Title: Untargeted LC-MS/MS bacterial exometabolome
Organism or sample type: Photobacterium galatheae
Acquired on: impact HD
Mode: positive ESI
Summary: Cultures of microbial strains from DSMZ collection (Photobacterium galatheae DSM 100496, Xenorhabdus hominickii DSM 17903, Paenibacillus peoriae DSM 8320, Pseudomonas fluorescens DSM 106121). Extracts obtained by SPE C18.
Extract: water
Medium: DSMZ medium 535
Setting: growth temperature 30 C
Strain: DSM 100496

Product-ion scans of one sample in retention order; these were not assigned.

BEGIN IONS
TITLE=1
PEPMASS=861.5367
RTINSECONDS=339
86.0507 2
128.9147 2
214.9402 2
228.9610 2
409.2971 2
433.2760 2
480.2796 3
498.2881 2
499.2874 2
516.3010 4
519.2587 6
520.2709 2
748.4549 3
805.5408 2
824.5775 2
841.5735 3
842.5701 2
861.5356 100
END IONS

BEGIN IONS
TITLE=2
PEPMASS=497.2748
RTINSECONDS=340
104.9519 2
186.9639 2
251.0352 2
252.0298 1
253.0356 2
268.9774 1
307.0891 1
308.0978 4
309.1017 2
364.1620 3
365.1648 4
385.1409 2
386.1585 1
421.2391 1
435.1766 1
441.2109 28
442.2182 2
497.2756 100
END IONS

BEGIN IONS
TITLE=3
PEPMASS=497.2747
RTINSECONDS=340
104.9491 4
186.9686 3
209.0547 2
308.1021 2
309.0973 4
364.1641 6
365.1677 7
366.1667 2
385.1517 2
441.2071 27
442.2138 10
497.2743 100
END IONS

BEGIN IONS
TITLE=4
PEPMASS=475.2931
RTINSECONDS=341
80.9002 3
104.9475 4
147.0815 3
148.9812 2
150.9482 3
251.0262 90
252.0297 12
269.0528 2
307.0947 87
308.0960 16
309.1033 3
325.1001 3
363.1603 100
364.1647 20
419.2269 8
420.2299 2
473.3458 3
END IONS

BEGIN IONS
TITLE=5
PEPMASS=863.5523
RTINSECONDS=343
410.3013 1
455.2438 1
498.2838 1
499.2908 1
516.3002 1
693.3884 1
750.4707 2
751.4683 1
819.5212 1
861.5404 4
863.5529 100
END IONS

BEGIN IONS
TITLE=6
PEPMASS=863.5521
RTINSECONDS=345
245.1658 1
410.3035 1
455.2352 1
499.2959 1
517.3056 1
693.3788 1
750.4755 2
819.5386 1
825.5629 1
842.5779 1
843.5824 1
845.5569 1
861.5402 2
863.5535 100
END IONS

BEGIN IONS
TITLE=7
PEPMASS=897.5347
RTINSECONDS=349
86.0475 5
162.0529 5
284.1457 5
348.9926 4
368.3035 7
388.1473 7
519.2567 5
520.3757 4
563.4968 5
641.3301 14
734.4816 13
760.4894 11
823.4965 100
824.4995 32
825.5013 12
853.5107 38
854.5123 16
855.5263 4
END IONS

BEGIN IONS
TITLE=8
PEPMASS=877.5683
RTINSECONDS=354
764.4811 1
875.5529 3
877.5687 100
END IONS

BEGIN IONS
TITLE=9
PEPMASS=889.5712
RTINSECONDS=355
311.2404 2
446.2628 1
499.2917 2
734.4847 2
889.5687 100
END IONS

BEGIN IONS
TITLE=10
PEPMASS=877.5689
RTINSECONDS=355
693.3831 1
764.4862 1
765.4909 1
875.5527 1
877.5684 100
END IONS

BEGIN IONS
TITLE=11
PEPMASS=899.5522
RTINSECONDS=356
388.1501 3
581.3313 3
618.4182 2
641.3258 12
642.3293 2
825.5122 100
826.5165 41
827.5181 11
828.5121 2
855.5253 34
856.5267 19
857.5258 5
END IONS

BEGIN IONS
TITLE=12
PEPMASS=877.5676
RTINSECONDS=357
499.2961 1
693.3805 1
734.4736 1
735.4794 1
760.4836 1
764.4775 1
765.4886 1
875.5555 1
877.5680 100
END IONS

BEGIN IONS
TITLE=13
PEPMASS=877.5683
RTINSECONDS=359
86.0497 1
272.1091 1
313.2749 1
338.2938 2
366.2878 1
433.2592 1
449.3302 1
480.2755 2
498.2894 3
499.2825 1
516.3014 2
619.4137 1
760.4938 1
764.4792 1
845.5779 1
863.5967 1
875.5558 1
877.5688 100
END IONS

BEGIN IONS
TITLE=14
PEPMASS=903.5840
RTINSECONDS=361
693.3759 1
760.4849 1
790.4937 1
825.5106 1
826.5178 1
827.5172 1
903.5849 100
END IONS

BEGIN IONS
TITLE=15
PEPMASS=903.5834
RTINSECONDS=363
455.2422 1
499.2935 1
760.4936 1
790.4982 1
903.5838 100
END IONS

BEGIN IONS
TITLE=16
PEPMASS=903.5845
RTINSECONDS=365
760.4962 1
761.4962 1
790.4910 1
903.5845 100
END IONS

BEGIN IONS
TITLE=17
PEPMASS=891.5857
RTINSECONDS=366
348.9896 1
748.4909 1
749.4919 2
778.4986 1
779.5064 1
835.5812 1
873.5800 1
889.5900 1
891.5842 100
END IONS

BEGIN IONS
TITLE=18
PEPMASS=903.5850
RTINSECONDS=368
244.9329 1
498.3152 1
520.2565 1
576.4871 1
734.4758 1
748.4936 1
749.4966 1
760.4925 4
761.4927 3
762.5257 1
766.4718 1
790.4888 1
903.5846 100
END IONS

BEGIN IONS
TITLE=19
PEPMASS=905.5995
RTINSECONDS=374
792.5131 1
905.5992 100
END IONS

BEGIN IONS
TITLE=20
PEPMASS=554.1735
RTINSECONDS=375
91.0117 10
223.0399 97
224.0417 19
225.0198 57
226.0211 12
227.0199 9
284.9919 54
285.9910 22
299.0446 95
300.0457 28
301.0454 18
301.1942 13
355.0570 100
356.0589 36
357.0575 29
359.0174 12
371.0894 12
551.6271 21
END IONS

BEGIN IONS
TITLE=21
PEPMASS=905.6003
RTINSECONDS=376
693.3818 1
792.5168 1
905.6003 100
END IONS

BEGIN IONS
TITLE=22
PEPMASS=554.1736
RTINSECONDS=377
72.9966 10
91.0117 9
223.0403 100
224.0429 15
225.0188 62
226.0213 13
284.9929 50
285.9930 15
299.0467 76
300.0448 20
301.0436 14
303.0032 13
355.0587 87
356.0590 36
357.0579 22
371.0906 14
474.2889 10
551.6320 26
END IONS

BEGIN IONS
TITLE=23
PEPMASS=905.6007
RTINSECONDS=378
245.1662 1
272.1071 1
356.0626 1
366.3157 1
470.2918 1
480.2821 1
498.2907 1
499.2961 1
516.2965 1
726.5098 1
748.4908 1
761.5011 1
765.4821 1
792.5036 1
873.6229 1
903.5894 1
905.5999 100
END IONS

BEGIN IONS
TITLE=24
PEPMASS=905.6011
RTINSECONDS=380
245.1654 1
366.3249 2
394.3208 2
433.2584 2
462.2588 1
470.2930 1
477.3638 3
480.2758 3
498.2896 6
499.2970 2
516.3015 5
748.4909 1
765.4673 2
792.5127 2
873.6026 2
874.6155 1
903.5952 2
905.5994 100
END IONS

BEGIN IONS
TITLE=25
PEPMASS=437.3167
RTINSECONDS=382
123.0428 2
128.9111 2
137.0219 2
153.0175 3
165.1226 2
182.1382 2
186.9624 3
221.1265 3
239.1008 2
239.1380 20
240.1426 5
297.2196 2
318.2243 2
357.1361 2
435.3096 3
437.3169 100
END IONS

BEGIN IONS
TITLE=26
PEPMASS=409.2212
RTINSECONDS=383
104.9490 18
184.8679 3
235.1085 4
291.1417 4
325.1492 4
327.2128 100
328.2159 20
335.2045 3
337.1449 3
382.2568 11
407.1931 5
END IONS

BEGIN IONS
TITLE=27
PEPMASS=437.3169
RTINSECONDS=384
132.9520 2
183.1380 1
184.8604 2
193.0563 2
221.1273 2
239.1397 21
263.1428 1
337.0894 1
435.3049 1
437.3167 100
END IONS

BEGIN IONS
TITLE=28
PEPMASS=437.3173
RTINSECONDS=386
104.9484 6
165.1191 4
184.8637 6
191.0414 5
193.0629 6
207.1147 5
239.1362 20
265.0846 6
340.3064 8
379.1677 4
435.2307 7
435.2941 4
437.3153 100
END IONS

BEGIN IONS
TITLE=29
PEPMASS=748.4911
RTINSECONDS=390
120.9266 7
124.8993 2
163.9768 17
167.9489 6
185.9631 5
261.1200 2
301.1968 4
313.2000 2
415.2101 4
427.2130 6
492.2387 5
589.5162 11
590.5222 3
611.4978 9
612.5006 3
705.4474 3
709.4796 10
748.4910 100
END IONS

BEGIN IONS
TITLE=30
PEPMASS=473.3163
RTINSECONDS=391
104.9497 4
184.8599 6
247.1077 2
261.1242 100
262.1266 11
275.1414 75
276.1426 10
277.1451 2
307.0935 2
363.1606 2
473.3164 2
END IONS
